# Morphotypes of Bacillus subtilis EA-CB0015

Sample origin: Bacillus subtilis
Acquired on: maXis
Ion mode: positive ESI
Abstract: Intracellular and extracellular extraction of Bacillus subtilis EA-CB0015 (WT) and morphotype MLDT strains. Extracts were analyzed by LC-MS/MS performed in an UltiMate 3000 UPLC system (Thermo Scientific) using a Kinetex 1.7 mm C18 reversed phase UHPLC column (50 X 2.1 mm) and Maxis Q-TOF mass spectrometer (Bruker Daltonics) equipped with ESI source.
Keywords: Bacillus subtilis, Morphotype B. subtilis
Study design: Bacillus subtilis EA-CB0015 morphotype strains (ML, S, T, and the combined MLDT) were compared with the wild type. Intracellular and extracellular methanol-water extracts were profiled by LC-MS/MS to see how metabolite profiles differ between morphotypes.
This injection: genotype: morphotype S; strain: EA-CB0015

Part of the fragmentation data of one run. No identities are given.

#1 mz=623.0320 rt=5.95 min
289.9420,6|290.9247,5|291.9377,5|
329.9572,5|331.9510,15|333.9461,5|
351.9591,10|353.9554,7|373.9646,5|
393.9679,26|395.9661,5|413.9747,17|
415.9709,14|455.9861,23|457.9791,6|
475.9904,26|477.9870,40|478.9839,6|
540.0048,100|541.0080,13|558.0157,36|
623.0319,94

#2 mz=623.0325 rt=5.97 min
125.9937,5|269.9370,6|287.9459,6|
289.9420,8|309.9478,5|311.9453,5|
329.9554,5|331.9510,14|351.9566,10|
353.9547,5|393.9697,26|395.9646,5|
413.9754,18|415.9706,16|455.9868,21|
457.9805,8|475.9920,25|477.9867,44|
540.0049,100|541.0085,12|558.0151,33|
623.0297,90

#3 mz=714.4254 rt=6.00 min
102.0594,25|115.0896,60|169.1339,7|
187.1450,12|198.1234,25|201.1227,6|
226.1184,100|227.1203,9|231.0970,21|
309.1549,15|327.1642,23|354.2976,7|
382.2922,48|383.2969,11|496.3702,7|
523.7788,15|524.2806,10|558.2909,12|
575.3198,11|700.9286,6|705.4200,7|
714.4294,19

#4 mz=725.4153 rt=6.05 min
102.0417,18|102.0579,81|103.0613,8|
115.0903,100|136.0788,8|181.0965,12|
187.1410,27|198.1241,13|226.1185,64|
227.1164,8|230.1131,10|231.0972,9|
309.1505,8|327.1650,17|330.3363,17|
382.2942,54|518.3571,25|551.4985,11|
552.4962,17|558.2891,12|722.3527,8|
725.4185,39

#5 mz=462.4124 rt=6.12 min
132.1001,9|146.1165,8|176.1308,5|
190.1531,5|204.8392,4|223.1970,3|
268.3055,5|295.3198,4|312.3267,5|
356.2828,5|356.3488,100|357.3548,19|
358.3603,4|385.2860,4|387.1743,4|
400.3757,44|401.3764,10|435.1574,4|
460.3817,6|462.4134,80

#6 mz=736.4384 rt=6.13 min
101.0734,10|102.0599,17|115.0887,49|
187.1450,10|198.1239,28|201.1244,9|
215.1413,8|226.1188,100|227.1185,12|
231.0983,25|296.2949,25|297.2952,9|
308.1628,8|309.1545,16|327.1667,18|
330.1606,9|398.3192,19|399.3415,9|
426.3195,44|427.3255,11|444.2513,7|
524.2914,8

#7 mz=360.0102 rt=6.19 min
109.0794,6|114.9519,6|231.0275,5|
249.0442,6|256.8774,6|281.0318,6|
300.2800,6|311.9655,5|313.1832,5|
317.1561,5|342.1419,5|342.3485,6|
343.2201,6|357.3116,15|357.3534,100|
358.3569,25

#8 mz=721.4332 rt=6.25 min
102.0595,14|115.0887,38|183.1160,9|
187.1462,14|198.1238,34|201.1240,7|
213.0841,6|226.1196,100|227.1240,14|
231.0958,20|244.1314,6|309.1567,10|
327.1656,10|368.3148,9|396.3092,43|
397.3136,11|461.2440,9|510.3776,11|
551.5053,15|558.2860,12|575.3179,12|
721.4301,13

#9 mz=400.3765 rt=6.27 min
102.0948,5|338.3394,93|339.3427,19|
382.3649,8|400.3765,100

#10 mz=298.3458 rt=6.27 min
107.0910,1|149.1371,1|151.0440,1|
156.1594,1|156.1747,2|157.1754,1|
158.1925,12|159.1916,1|183.0690,1|
183.1817,1|184.2009,2|186.2219,10|
187.1977,1|187.2236,2|282.2911,1|
298.3445,100

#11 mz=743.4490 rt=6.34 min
102.0600,35|105.0726,12|115.0913,35|
169.1385,21|185.0936,11|195.0008,34|
198.1252,48|201.1237,10|203.1081,17|
226.1167,100|227.1203,24|231.0962,12|
249.1566,9|293.2809,10|309.1500,10|
310.3098,20|312.1595,10|327.1650,26|
412.3422,18|440.3324,25|558.2889,12|
575.3214,14

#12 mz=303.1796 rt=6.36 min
121.0174,4|137.0134,4|153.0046,7|
155.0197,27|156.0239,3|165.9777,10|
166.9835,6|167.9737,4|171.0148,100|
172.0160,12|173.0132,10|221.1032,8|
222.1049,3|237.0955,16|239.0884,4|
300.9901,8

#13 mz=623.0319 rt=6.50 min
245.9401,4|269.9372,4|274.9316,4|
289.9406,6|329.9563,4|331.9525,13|
351.9601,7|353.9562,4|393.9688,22|
395.9674,4|413.9742,14|415.9704,12|
455.9866,21|457.9799,7|475.9935,24|
477.9895,40|478.9882,5|540.0051,95|
541.0041,10|558.0158,33|559.0240,4|
623.0317,100

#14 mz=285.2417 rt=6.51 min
171.0128,66|189.9688,88|212.2195,100|
224.9380,74|230.2440,67|238.2153,70|
240.8983,90|256.2491,73|266.1454,84

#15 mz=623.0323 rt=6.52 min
269.9371,4|287.9471,5|289.9416,6|
290.9247,6|291.9393,5|311.9460,4|
329.9548,5|331.9523,15|351.9605,12|
393.9698,26|395.9634,6|413.9751,12|
415.9702,14|455.9861,18|457.9842,9|
475.9920,24|477.9882,44|540.0059,100|
541.0082,13|558.0149,34|559.0163,4|
623.0309,94

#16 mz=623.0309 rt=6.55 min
269.9340,4|287.9489,5|289.9426,9|
291.9360,4|331.9521,11|333.9481,6|
351.9607,10|353.9510,6|373.9617,5|
393.9686,22|395.9686,4|413.9778,16|
415.9727,15|455.9862,22|457.9817,9|
475.9940,29|477.9885,42|478.9855,5|
540.0060,100|541.0106,13|558.0177,36|
623.0323,89

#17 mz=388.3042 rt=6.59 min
95.0926,5|97.0703,8|106.0536,52|
109.1032,15|112.9965,5|116.0713,5|
120.9827,6|121.1043,6|156.1804,9|
170.1932,11|185.2070,6|195.1040,8|
212.2363,9|233.0552,5|257.0161,6|
271.0860,5|274.9672,6|289.9830,6|
324.3603,48|325.3531,13|358.2370,10|
386.3969,100

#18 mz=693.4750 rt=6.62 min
109.1032,5|123.1160,6|173.1346,6|
212.0425,6|299.2238,6|299.2587,5|
311.3048,5|325.1085,4|415.1129,5|
474.0811,5|509.2630,4|523.4721,12|
526.3495,5|538.4960,5|551.5091,25|
552.5004,12|552.5372,8|640.0000,6|
693.4787,100

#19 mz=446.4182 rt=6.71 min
132.1055,7|146.1195,11|147.1232,3|
296.3266,3|322.3503,6|340.3507,7|
384.3820,88|385.3886,25|386.3965,3|
446.4189,100

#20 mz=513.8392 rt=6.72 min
132.1031,22|173.0213,13|183.1117,11|
199.1419,8|199.1798,22|201.1227,44|
212.2031,13|213.1546,11|227.1807,9|
229.1124,13|256.2552,8|267.2430,8|
283.2563,8|303.9700,7|314.2130,8|
341.2361,8|341.3033,100|342.2173,28|
342.3057,19|343.2195,9|421.2666,9|
441.2648,10

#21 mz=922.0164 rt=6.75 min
132.1059,4|275.9474,4|280.1956,6|
291.1671,4|353.0299,4|393.1531,4|
405.3300,4|475.2332,4|490.2061,5|
507.2716,10|525.2410,4|579.4323,4|
600.2569,4|649.4612,4|677.9793,4|
710.2192,5|789.9086,4|789.9927,4|
922.0230,100

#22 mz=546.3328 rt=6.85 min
263.0455,15|319.1071,40|320.1111,9|
375.1696,100|376.1745,22|431.2331,20|
432.2348,5|487.2934,7|509.2752,5

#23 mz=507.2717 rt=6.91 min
115.0908,5|141.0752,4|165.0531,6|
185.0972,4|191.0693,4|197.0974,4|
210.1148,4|211.0838,4|211.2126,4|
231.0189,4|256.2649,4|273.1133,6|
278.1673,4|281.0952,5|359.1784,32|
375.1678,7|376.1750,5|400.2639,4|
411.2133,4|412.2257,4|453.2089,7|
507.2662,100

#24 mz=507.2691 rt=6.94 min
109.1030,3|115.0884,4|244.0839,3|
311.2513,3|311.2937,78|312.2867,5|
313.2741,4|320.1134,3|359.1691,3|
430.3909,3|453.2010,3|507.2701,100

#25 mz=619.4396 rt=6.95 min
287.9467,6|289.9413,7|290.9250,5|
291.9358,6|329.9541,5|331.9516,12|
333.9449,5|351.9593,9|353.9558,5|
373.9618,4|393.9715,20|395.9646,5|
413.9762,18|415.9717,13|455.9844,16|
457.9821,6|475.9917,22|477.9886,39|
540.0040,100|541.0068,9|558.0158,32|
619.4395,88

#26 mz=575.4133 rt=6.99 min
96.0869,2|111.0815,5|120.9756,2|
133.1033,7|147.0802,2|149.1012,3|
164.0374,2|171.1034,4|172.1071,2|
173.0083,2|187.1132,3|190.9671,2|
212.2335,2|219.1740,15|259.1600,3|
263.0857,2|300.2880,15|507.2659,8|
508.2693,2|508.2894,3|541.2571,2|
575.4104,100

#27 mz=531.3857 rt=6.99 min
133.1025,9|149.0985,3|153.0940,3|
171.0956,3|189.1135,5|219.1757,48|
220.1779,2|256.2634,72|257.2672,3|
274.2703,4|531.3865,100

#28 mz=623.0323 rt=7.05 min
269.9339,5|289.9406,6|290.9264,4|
291.9377,6|311.9448,6|331.9554,13|
351.9593,7|393.9697,23|395.9659,5|
411.9817,4|413.9733,14|415.9697,16|
455.9886,14|457.9853,7|475.9937,21|
477.9884,42|507.2719,5|540.0062,100|
541.0061,13|558.0147,32|559.0186,5|
623.0312,93

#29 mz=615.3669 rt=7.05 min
105.0717,4|133.1033,100|134.1043,18|
137.0941,4|145.0646,4|147.0824,22|
148.0784,3|149.0961,21|171.1069,4

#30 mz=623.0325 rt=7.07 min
287.9491,5|289.9413,7|291.9355,5|
311.9496,4|331.9515,12|333.9461,6|
351.9600,7|393.9688,23|395.9684,5|
413.9753,14|415.9704,13|455.9846,21|
457.9839,6|475.9906,22|477.9876,41|
478.9880,5|507.2682,4|540.0047,100|
541.0071,11|558.0148,37|559.0160,5|
623.0310,97

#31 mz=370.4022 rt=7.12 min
106.0551,2|124.0836,1|147.0231,1|
173.0952,1|184.2081,4|190.9661,1|
197.0762,1|202.2166,9|213.2363,1|
223.0944,1|230.2460,13|266.0907,1|
276.9819,2|287.0071,1|305.0175,1|
311.1786,1|324.3264,2|352.4020,1|
354.2919,1|370.4012,100

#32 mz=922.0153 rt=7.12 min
241.1468,3|274.1432,4|295.1418,4|
295.9581,3|349.1751,4|360.9836,4|
439.2069,4|439.5378,4|507.2724,14|
508.2814,7|535.2933,4|552.5208,4|
598.3712,5|651.2269,4|667.7134,5|
677.9728,4|789.9885,4|922.0170,100

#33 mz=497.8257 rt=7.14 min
130.0513,15|170.1151,14|181.1600,54|
185.1642,22|198.1838,15|199.1819,92|
201.1237,69|227.1770,100|228.1770,29|
229.1187,48|267.2457,14|282.2025,36|
283.2030,16|296.1942,22|300.1956,14|
310.1986,68|311.2022,23|328.1924,61|
328.2021,74|329.1897,16|342.2009,32|
441.2859,33

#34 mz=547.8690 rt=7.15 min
102.0587,79|185.1662,19|186.1497,69|
199.1813,69|201.1250,52|213.1594,51|
215.1019,46|226.2164,76|227.1723,60|
229.1179,26|326.2411,18|328.1857,82|
328.2459,61|342.1997,39|356.2415,100|
357.2465,21|414.2661,22|441.2699,25|
455.2836,18|469.3220,22|513.3286,60|
514.3297,22

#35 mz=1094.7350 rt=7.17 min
186.1512,12|201.1221,16|227.1751,35|
299.2323,16|326.2465,13|328.1853,37|
356.2417,93|357.2431,22|414.2567,24|
441.2679,90|442.2719,25|451.3153,14|
469.3271,100|470.3244,47|582.4114,41|
583.4262,24|622.0300,17|681.4841,30|
1060.5946,59|1061.5308,14|1061.5856,26|
1094.7487,34

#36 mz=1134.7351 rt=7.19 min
339.2250,2|356.2392,3|441.2701,3|
463.2504,4|469.3280,3|470.3322,3|
582.4083,2|583.4152,2|707.4338,2|
746.5035,3|779.4933,12|780.4930,7|
818.4880,18|819.4322,2|819.4904,9|
820.5006,2|1062.6772,4|1063.6611,2|
1063.6992,2|1132.6851,2|1132.7424,2|
1134.7299,100

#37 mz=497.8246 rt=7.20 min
102.0592,18|163.1496,15|181.1577,41|
183.1136,15|185.1648,30|198.1852,24|
199.1807,100|200.1840,17|201.1239,93|
213.1587,21|215.1052,19|227.1737,47|
229.1198,33|245.1885,52|253.2352,14|
267.2430,18|282.2060,21|283.2027,14|
310.2008,53|311.2047,16|328.1935,45|
441.2863,38

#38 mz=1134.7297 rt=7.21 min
227.1747,6|356.2403,7|391.2762,4|
441.2638,6|442.2794,5|443.2936,5|
463.2656,8|469.3305,6|508.2550,5|
594.3367,4|747.5101,5|779.4983,11|
780.4795,7|818.4916,17|819.5052,7|
820.4778,4|950.5792,4|951.5536,4|
1060.5640,4|1132.7133,13|1132.7478,16|
1134.7317,100

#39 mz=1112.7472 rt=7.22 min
199.1826,48|201.1204,11|202.1379,8|
227.1722,36|327.2378,9|328.1860,20|
338.2295,11|342.2110,9|356.2398,100|
357.2509,15|414.2578,15|441.2717,74|
442.2655,15|451.3135,13|469.3283,60|
470.3243,11|582.4131,29|583.4164,10|
739.4827,9|757.4943,11|1094.6470,8|
1094.7429,20

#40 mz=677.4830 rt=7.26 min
123.1176,4|137.0574,4|147.1247,4|
192.0688,5|194.1120,4|194.9946,5|
241.1568,4|255.2267,4|268.2717,5|
287.1344,4|299.2508,4|329.1237,4|
347.1176,4|349.1466,4|481.4065,5|
507.2764,4|509.3553,4|509.4511,9|
535.4670,7|537.4838,11|658.3430,4|
677.4806,100

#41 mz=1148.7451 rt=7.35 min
199.1796,4|342.2616,4|370.2621,15|
371.2560,5|395.2680,4|414.2635,3|
441.2784,7|442.2796,4|463.2428,6|
483.3442,8|523.4744,4|524.4819,4|
596.4249,6|760.5092,4|779.4875,15|
780.4870,8|832.4068,4|832.5128,17|
833.5201,16|834.5287,3|1076.7021,7|
1148.7532,100

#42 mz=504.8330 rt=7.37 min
102.0588,26|130.0520,15|183.1116,13|
185.1662,18|195.1731,34|199.1801,100|
200.1849,13|201.1227,62|212.2010,12|
213.1594,15|215.1034,23|227.1738,87|
229.1177,31|245.1831,19|296.2199,14|
314.2308,12|324.2155,47|328.1841,50|
342.2026,29|342.2208,33|441.2673,26|
455.2973,17

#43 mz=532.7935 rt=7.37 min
97.0700,8|102.0547,15|102.0966,7|
132.1018,12|199.1783,6|228.1964,9|
228.2323,100|229.2351,29|245.1828,6|
256.2612,6|312.1143,7|384.1056,6|
399.1856,6|425.2011,12|426.2112,6|
428.2113,5|470.2130,6|483.2080,9|
497.1889,17|500.1819,8|528.2225,5|
530.4028,68

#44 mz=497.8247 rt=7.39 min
111.0810,13|130.0488,11|183.1010,19|
199.1821,100|200.1797,14|201.1248,60|
203.1296,11|213.1512,11|215.1369,13|
227.1769,50|228.1734,20|229.1167,34|
245.1821,11|310.2018,29|311.1944,13|
324.2117,12|328.1835,25|342.2185,25|
395.2671,19|428.2785,12|437.2925,11|
441.2742,14

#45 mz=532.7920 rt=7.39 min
99.0830,3|102.0564,7|109.1029,4|
111.0878,4|132.0999,10|195.1701,4|
228.2322,100|229.2350,18|236.0830,3|
324.2102,5|356.1098,4|399.1880,8|
425.1999,5|427.2091,5|437.3047,4|
467.2145,4|483.2104,8|484.2076,7|
485.2169,3|497.1823,8|530.3427,6|
530.4036,45

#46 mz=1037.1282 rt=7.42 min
227.1783,8|326.2419,5|328.1876,13|
342.2185,5|441.2767,10|455.3037,5|
465.2945,5|554.3639,5|568.3875,10|
667.4579,6|685.4475,27|686.4570,9|
703.4080,10|1008.6644,16|1009.6697,8|
1010.6820,6|1030.6411,6|1031.6484,12|
1032.6541,100|1033.6560,52|1034.6427,10|
1034.6705,13

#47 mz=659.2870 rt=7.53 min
95.0785,2|109.1017,2|137.0607,2|
147.0826,1|163.1126,3|185.1249,1|
256.2592,2|267.1193,3|268.1280,2|
272.1288,2|323.1797,3|337.1357,2|
391.1616,3|495.6517,2|523.4725,2|
537.4685,1|582.2444,2|639.3287,2|
646.2627,1|659.2881,100

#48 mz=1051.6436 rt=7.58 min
199.1816,8|227.1728,13|229.1142,16|
328.1927,10|338.2312,8|342.2052,10|
356.2477,9|441.2657,34|469.3236,12|
501.3035,8|582.4096,10|685.4507,29|
686.4572,22|687.4590,11|703.4070,9|
891.5811,8|1022.6759,28|1023.6732,15|
1046.6691,81|1047.5563,8|1047.6683,100|
1048.6665,27

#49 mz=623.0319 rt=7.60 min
245.9335,5|269.9347,5|287.9493,5|
289.9430,11|291.9366,4|331.9524,7|
351.9582,10|352.9448,4|353.9504,5|
373.9612,6|391.9708,5|393.9688,25|
413.9731,15|415.9705,18|455.9856,20|
457.9849,4|475.9905,28|477.9866,35|
540.0048,97|541.0078,16|558.0168,37|
623.0336,100

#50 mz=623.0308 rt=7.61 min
125.9926,4|269.9354,4|287.9431,6|
289.9441,8|291.9385,5|331.9518,13|
351.9567,9|353.9570,7|373.9635,5|
393.9694,22|413.9769,13|415.9685,14|
455.9855,22|457.9833,6|475.9937,22|
477.9880,39|478.9914,6|540.0041,100|
541.0107,12|558.0193,28|559.0185,6|
623.0323,98

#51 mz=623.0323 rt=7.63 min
204.9733,5|287.9446,5|289.9423,7|
290.9253,6|291.9359,6|331.9517,15|
333.9469,5|351.9597,11|353.9552,5|
393.9701,27|395.9647,5|413.9756,16|
415.9714,14|455.9857,25|457.9789,7|
475.9929,24|477.9872,35|540.0043,100|
541.0108,16|558.0170,34|559.0186,5|
623.0322,88

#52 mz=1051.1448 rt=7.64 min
227.1746,9|229.1168,6|328.1831,7|
338.2260,4|339.2389,3|360.2169,4|
433.3012,3|441.2703,8|469.3221,6|
554.3500,4|572.3533,3|582.4141,6|
667.4457,4|685.4513,16|686.4501,6|
1022.6746,12|1023.6837,12|1045.6616,13|
1046.5474,7|1046.6644,100|1047.6692,55|
1048.6736,16

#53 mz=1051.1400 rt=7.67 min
685.4506,8|1022.6810,4|1044.6516,9|
1045.6703,19|1046.5267,3|1046.6669,100|
1047.6727,58|1048.6754,15

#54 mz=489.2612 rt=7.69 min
207.0557,3|210.1820,5|217.1629,4|
285.1161,3|341.1673,19|427.2279,3|
439.2825,3|470.3648,4|489.2603,100

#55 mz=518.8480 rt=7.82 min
102.0588,38|130.0517,15|183.1159,13|
185.1644,22|199.1809,100|201.1232,70|
205.1968,16|215.0989,18|223.2083,30|
227.1760,99|228.1775,14|229.1183,46|
243.1374,14|245.1864,37|296.1971,13|
324.2528,15|328.1848,52|342.2037,43|
352.2458,38|370.2532,36|441.2679,36|
483.3424,13

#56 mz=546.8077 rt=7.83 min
101.0269,18|102.0583,20|128.0535,18|
129.0780,20|133.1033,100|134.1059,27|
147.0890,18|152.0635,28|153.0914,22|
213.1303,19|213.1537,22|214.1582,16|
227.1708,24|231.1591,26|296.0939,17|
304.0365,17|316.1714,16|382.1763,20|
399.1886,23|416.1173,17|471.2098,17|
511.1990,23

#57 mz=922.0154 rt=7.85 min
153.1663,5|229.1154,4|229.1884,6|
263.0938,6|269.1920,5|284.1624,5|
301.1100,5|411.9394,4|438.3341,5|
507.2747,7|523.4655,16|524.4714,9|
525.4716,6|549.3017,6|789.9977,6|
823.5978,5|922.0099,100

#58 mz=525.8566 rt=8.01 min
102.0601,15|130.0516,12|133.1027,100|
147.0815,14|183.1110,14|185.1612,10|
199.1812,57|201.1210,39|227.1740,68|
229.1190,24|237.2210,10|245.1834,20|
295.2407,12|328.1812,24|329.1888,11|
342.1975,17|366.2605,29|384.2743,15|
395.2647,9|441.2643,25|442.2700,9|
523.4659,14

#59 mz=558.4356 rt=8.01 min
256.2625,100|257.2657,18|558.4352,34

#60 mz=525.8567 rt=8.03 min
95.0913,7|105.0752,7|109.1027,8|
110.1054,6|133.1038,100|134.1041,11|
147.0795,9|153.0961,6|185.1639,7|
199.1797,24|201.1246,8|215.1042,6|
227.1739,25|237.2202,8|245.1867,10|
254.2489,8|328.1861,7|342.1987,9|
366.2667,8|385.3431,6|441.2647,11|
523.4688,22

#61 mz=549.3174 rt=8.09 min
95.0937,3|109.1060,2|123.1163,1|
129.0754,1|149.0816,1|161.1371,1|
177.0950,1|185.0784,1|203.1403,1|
234.1528,1|242.8190,1|253.1329,3|
254.1480,1|287.1727,1|315.1614,3|
384.1102,1|401.2265,13|401.2722,1|
402.2292,3|489.2828,1|499.1838,1|
549.3176,100

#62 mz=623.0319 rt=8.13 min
245.9370,5|287.9456,6|289.9429,8|
290.9242,5|311.9438,5|331.9510,14|
333.9433,6|351.9572,7|353.9533,5|
393.9705,23|395.9619,6|413.9741,16|
415.9716,13|455.9854,19|457.9846,8|
475.9919,28|477.9874,41|478.9848,4|
540.0046,100|541.0087,16|558.0156,36|
623.0298,82

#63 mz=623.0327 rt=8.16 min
287.9464,5|289.9384,7|290.9265,5|
331.9494,12|333.9460,6|351.9570,10|
353.9576,6|391.9712,5|393.9672,22|
395.9655,6|413.9726,18|415.9727,16|
455.9851,21|457.9796,10|475.9935,26|
477.9888,43|478.9856,7|540.0057,100|
541.0049,14|558.0143,39|559.0220,4|
623.0325,82
